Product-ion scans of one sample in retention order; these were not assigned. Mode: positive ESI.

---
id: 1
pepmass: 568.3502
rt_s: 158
masses: [95.0849,107.0859,109.1032,119.0840,121.0979,125.0986,133.0989,135.0812,137.0957,139.1121,147.1181,149.0974,159.1158,161.1314,179.1090,231.1367,233.1196,499.3079,517.3137,533.3171,533.3367,568.3444]
heights: [54,87,97,44,50,56,53,46,48,49,73,71,100,62,55,53,44,60,45,74,72,56]

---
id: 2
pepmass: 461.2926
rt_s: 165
masses: [109.0987,133.1030,145.1003,147.1189,161.1317,183.0473,187.1474,205.1211,335.2583,386.2639,397.2693,407.2695,409.2786,425.2665,425.3162,426.2720,427.2819,443.2789,443.3392,444.2829,444.3405,445.2948]
heights: [14,17,15,22,19,13,12,12,32,22,13,23,20,78,26,34,67,100,23,48,13,40]

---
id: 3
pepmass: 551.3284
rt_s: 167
masses: [107.0851,109.1020,119.0840,121.0992,137.0971,137.1333,139.1120,145.1023,147.1162,149.0963,151.1111,159.1145,161.0971,167.1063,169.1037,481.3304,499.3123,499.3432,515.3345,516.3306,517.3114,517.3492]
heights: [74,100,54,51,60,58,43,68,55,55,58,59,52,59,47,46,77,63,52,61,95,57]

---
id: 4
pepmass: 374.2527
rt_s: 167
masses: [91.0557,93.0764,97.0666,105.0663,125.0966,133.0988,135.0813,137.0960,145.0995,155.1054,157.1018,159.1219,173.1237,187.1353,189.1277,197.1237,203.1238,233.1527,273.1845,305.2118,339.2195,339.2556]
heights: [88,53,84,47,61,69,95,100,63,57,60,62,47,71,50,49,63,90,43,46,87,45]

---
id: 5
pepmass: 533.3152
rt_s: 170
masses: [95.0840,119.0891,121.1013,123.0793,125.0952,137.0950,145.1021,159.1137,165.0909,179.1056,191.1055,345.2058,479.2981,481.2998,497.2870,497.3276,499.3099,499.3518,515.3046,515.3460,516.3313,517.3180]
heights: [41,60,46,40,42,65,44,43,40,69,40,51,46,89,55,92,100,46,58,72,57,84]

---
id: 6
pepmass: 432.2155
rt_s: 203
masses: [121.1028,123.1175,161.1320,175.1484,255.0416,259.0360,261.1854,319.1451,343.1890,347.1408,351.1707,361.1520,369.3158,379.1662,379.2990,380.1672,397.1759,397.3089,398.1808,413.3051,415.3202,416.3231]
heights: [4,6,6,7,9,24,15,4,9,13,5,6,5,57,11,11,29,27,5,6,100,18]

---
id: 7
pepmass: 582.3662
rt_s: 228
masses: [105.0700,107.0847,121.1032,123.0781,123.1150,125.0988,133.0998,137.0951,145.1008,147.0778,147.1171,149.0989,151.0721,151.1100,163.0762,167.1113,175.1131,179.1044,197.1149,201.1245,203.1346,219.1377]
heights: [50,46,55,60,64,70,84,64,46,71,62,68,48,59,57,48,47,60,47,52,62,100]

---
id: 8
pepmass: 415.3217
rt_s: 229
masses: [119.0852,121.1012,123.1171,135.0800,147.1163,149.1324,159.1175,161.1322,163.1493,165.1268,175.1476,179.1436,189.1637,203.1423,221.1525,241.1939,259.2045,277.2161,379.2977,397.3091,398.3122,415.3188]
heights: [24,33,11,7,14,9,5,10,4,5,16,5,5,4,7,10,10,8,13,81,17,100]

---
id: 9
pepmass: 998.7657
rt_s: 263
masses: [107.0855,109.1001,121.1007,147.1155,149.1333,161.1317,189.1636,315.2308,329.2459,333.2435,379.2974,395.2964,397.3102,421.3471,437.3383,439.3580,440.3587,455.3529,456.3555,473.3625,474.3625,490.3878]
heights: [4,6,5,5,5,4,7,6,5,10,11,4,22,21,5,100,17,44,8,38,8,17]

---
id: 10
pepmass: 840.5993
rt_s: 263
masses: [135.1171,137.1303,189.1618,315.1958,316.2020,333.2057,334.2095,350.2332,351.2393,361.2923,379.2976,395.3039,397.3030,421.3459,439.3586,440.3543,455.3516,472.3496,473.3611,490.3844,508.3808]
heights: [1,2,1,47,5,100,14,13,3,1,2,1,2,3,7,2,7,1,4,1,1]

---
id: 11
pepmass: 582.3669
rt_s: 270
masses: [107.0864,109.0670,109.1018,111.0805,121.1010,131.0850,133.1022,147.0807,157.1041,159.1179,161.0974,161.1357,167.1030,179.1051,187.1431,201.1283,213.1304,219.1348,231.1150,301.2203,303.2382,331.2308]
heights: [38,56,70,53,67,42,45,49,39,68,55,43,59,100,71,40,38,43,41,49,52,68]

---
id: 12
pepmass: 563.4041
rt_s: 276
masses: [83.0836,91.0532,109.1004,119.0852,123.0794,131.0899,159.1156,161.1375,165.0930,191.1010,213.1221,215.1814,231.1012,231.1291,378.2213,409.2567,451.2868,495.3130,511.3079,527.2925,528.3586,563.4022]
heights: [18,18,34,18,42,21,19,16,17,19,18,20,16,16,16,18,17,16,15,18,16,100]

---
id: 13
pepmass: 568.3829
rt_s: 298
masses: [81.0714,95.0848,107.0858,109.1031,119.0853,121.1026,123.1153,133.1012,145.1027,147.1156,149.1326,151.1112,159.1168,161.0967,161.1327,163.1083,169.1210,171.1170,179.1089,187.1116,209.1116,533.3477]
heights: [49,50,75,91,71,72,50,57,47,54,59,69,100,53,73,45,53,69,96,45,44,42]

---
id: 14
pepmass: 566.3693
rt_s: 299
masses: [95.0874,107.0870,109.1010,119.0849,123.0813,133.0988,135.1208,137.0952,137.1336,159.1174,163.1124,163.1492,167.1066,173.1332,179.1041,181.1208,189.1294,197.1203,303.2299,331.2239,497.3318,513.3116]
heights: [46,45,86,40,60,43,46,41,37,53,43,37,100,48,72,38,49,56,63,51,59,37]

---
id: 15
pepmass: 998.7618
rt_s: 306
masses: [109.1022,121.1000,149.1319,229.2000,265.2007,383.2890,397.3126,403.3368,421.3476,422.3534,439.3569,440.3598,441.3569,455.3505,456.3598,457.3694,471.3460,473.3291,487.3330,487.3456,489.3531,490.3748]
heights: [6,4,3,3,3,3,7,11,27,8,100,33,4,16,6,3,5,4,3,4,4,4]

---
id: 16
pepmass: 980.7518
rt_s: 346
masses: [109.1028,121.0993,123.0806,147.1179,181.1255,201.1656,203.1808,207.1351,207.1758,269.2267,379.3004,397.3083,415.3238,437.3434,455.3524,456.3560,472.3760,473.3654,474.3649,490.3898,491.3850,492.3840]
heights: [11,8,9,5,10,7,6,10,12,6,10,15,10,26,100,20,7,39,8,42,10,8]

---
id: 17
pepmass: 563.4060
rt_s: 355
masses: [93.0714,131.0861,135.1086,138.1024,139.1093,147.0833,149.1339,175.1496,179.1075,180.1403,191.1085,197.1340,223.1282,259.1389,261.1976,287.1969,295.1721,303.1855,510.3502,529.3112,547.3130,563.4015]
heights: [10,9,11,8,16,13,11,8,8,11,9,13,9,8,8,10,21,8,9,14,11,100]

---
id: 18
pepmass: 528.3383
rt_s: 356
masses: [105.0699,109.0993,117.0935,123.1166,125.0965,133.1014,139.1120,177.1093,191.1059,273.1872,447.3417,469.3356,493.3458,509.3184,511.3027,528.3389]
heights: [1,1,1,1,1,1,1,1,1,1,1,1,1,1,1,100]

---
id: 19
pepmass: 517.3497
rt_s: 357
masses: [107.0847,109.0998,133.0995,135.1176,137.1306,147.1153,149.0942,159.1175,161.0965,161.1310,163.1115,179.1078,233.1924,465.2984,465.3360,467.3413,483.3115,483.3460,499.3379,501.3181,501.3503,517.3466]
heights: [30,40,28,35,31,27,30,25,38,27,32,29,30,35,52,27,67,66,64,57,35,100]

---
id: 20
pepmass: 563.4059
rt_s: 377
masses: [107.0860,119.0850,123.1156,137.1402,149.1254,151.1136,159.1181,163.1100,173.1209,185.1302,187.1112,193.1245,203.1398,207.1058,227.1406,269.1495,271.2230,295.1726,351.2276,437.2843,529.3462,547.3748]
heights: [76,68,61,39,100,50,47,91,72,51,53,42,68,41,56,42,42,39,82,53,48,50]

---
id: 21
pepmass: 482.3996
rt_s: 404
masses: [84.0805,109.1008,110.1057,119.0887,126.0912,127.0942,135.1165,161.1301,203.1817,205.1584,205.1902,217.1957,341.2833,342.2906,367.2989,383.2571,423.3608,424.3639,437.3398,441.3712,465.2956,482.3986]
heights: [9,55,3,2,57,3,3,2,3,2,2,5,13,2,4,2,39,8,2,2,5,100]

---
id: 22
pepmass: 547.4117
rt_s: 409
masses: [81.0703,109.0998,121.0984,133.0997,159.1150,163.1130,163.1483,187.1475,191.1838,210.1480,453.3307,468.3531,469.3380,471.3461,489.3603,495.3552,512.3420,513.3533,513.3930,529.3331,529.4150,531.3842]
heights: [40,75,82,66,41,40,95,55,46,60,100,67,61,84,80,54,42,97,50,41,50,43]

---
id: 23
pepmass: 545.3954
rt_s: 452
masses: [83.0488,95.0844,109.1013,111.0482,121.1020,140.1131,147.1205,149.0980,161.1361,163.1448,165.1284,177.1027,435.3062,439.3568,469.2820,485.3354,486.3143,493.3412,509.3580,510.3620,511.3450,545.3907]
heights: [10,14,15,9,13,11,10,13,15,10,9,8,9,12,8,14,12,13,10,15,15,100]

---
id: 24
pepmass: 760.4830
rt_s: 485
masses: [79.0549,93.0692,95.0865,107.0837,109.1030,119.0828,121.0985,133.1015,135.1152,137.0962,143.0843,167.1053,173.1222,177.1257,199.1387,227.1233,229.1456,239.1222,241.1434,267.1571,269.1734,760.4888]
heights: [17,23,22,15,33,22,22,16,24,28,16,19,16,19,18,16,27,15,31,24,21,100]

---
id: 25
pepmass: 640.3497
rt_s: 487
masses: [173.0948,215.1076,217.0935,217.1228,218.1225,227.1104,235.1387,237.1640,241.1251,251.1424,254.1291,263.1387,265.1595,267.1389,275.1409,281.1575,283.1681,293.1537,311.1628,312.1638,329.1737,389.1981]
heights: [9,7,8,100,14,7,26,10,9,7,7,11,25,8,9,10,41,48,87,9,41,10]

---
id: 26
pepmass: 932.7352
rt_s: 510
masses: [121.0984,161.1331,173.1308,177.1640,339.2706,361.2912,379.2977,397.3127,407.3300,425.3392,426.3399,437.3367,439.3549,440.3636,443.3514,444.3555,455.3507,455.4094,456.3515,473.3629,490.3875,491.3902]
heights: [8,5,6,6,6,6,7,22,10,75,15,7,38,6,89,18,100,5,16,12,20,6]

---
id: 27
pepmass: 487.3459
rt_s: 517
masses: [109.1008,121.0995,133.0990,159.1191,187.1485,189.1645,203.1784,205.1588,231.1386,247.1703,315.2311,329.2084,393.3005,411.3055,425.3400,435.3229,451.3173,452.3235,453.3376,469.3308,470.3340,471.3458]
heights: [12,8,8,8,8,7,12,9,7,8,14,9,13,10,11,12,25,18,42,100,44,99]

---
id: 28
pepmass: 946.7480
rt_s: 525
masses: [109.1012,161.1322,175.1481,179.1437,189.1633,193.1566,201.1648,205.1593,217.1929,221.1521,397.3065,421.3474,422.3476,437.3371,439.3572,440.3598,455.3512,456.3555,457.3652,473.3639,474.3904,490.3885]
heights: [6,4,3,2,3,2,2,3,3,2,2,21,4,3,100,20,11,3,12,7,2,2]

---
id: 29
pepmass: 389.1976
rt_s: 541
masses: [199.1118,211.1140,223.1100,225.1250,227.1064,241.1231,251.1427,265.1591,267.1384,269.1535,275.1423,283.1675,293.1525,294.1553,311.1636,312.1665,329.1733,330.1762,335.1657,353.1732,371.1827,389.1952]
heights: [5,6,5,5,5,8,4,15,22,5,7,17,37,6,100,16,68,9,5,5,6,22]

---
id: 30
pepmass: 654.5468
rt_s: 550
masses: [95.0846,97.1021,109.1005,111.1176,114.0908,123.1168,125.1327,163.0749,184.1700,198.1858,212.2000,226.2150,238.2155,240.2326,254.2450,301.2159,301.2865,302.2189,319.2989,320.3014,336.3261,337.3282]
heights: [2,2,2,2,1,2,1,3,1,2,1,2,1,2,1,80,7,10,27,3,100,13]

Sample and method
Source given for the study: eudicotyledons
Acquired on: Maxis II q-TOF
Preparation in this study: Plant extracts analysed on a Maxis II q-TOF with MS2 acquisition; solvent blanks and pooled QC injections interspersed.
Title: Various plant parts
Tags: Euphorbia, LC-MS
MassIVE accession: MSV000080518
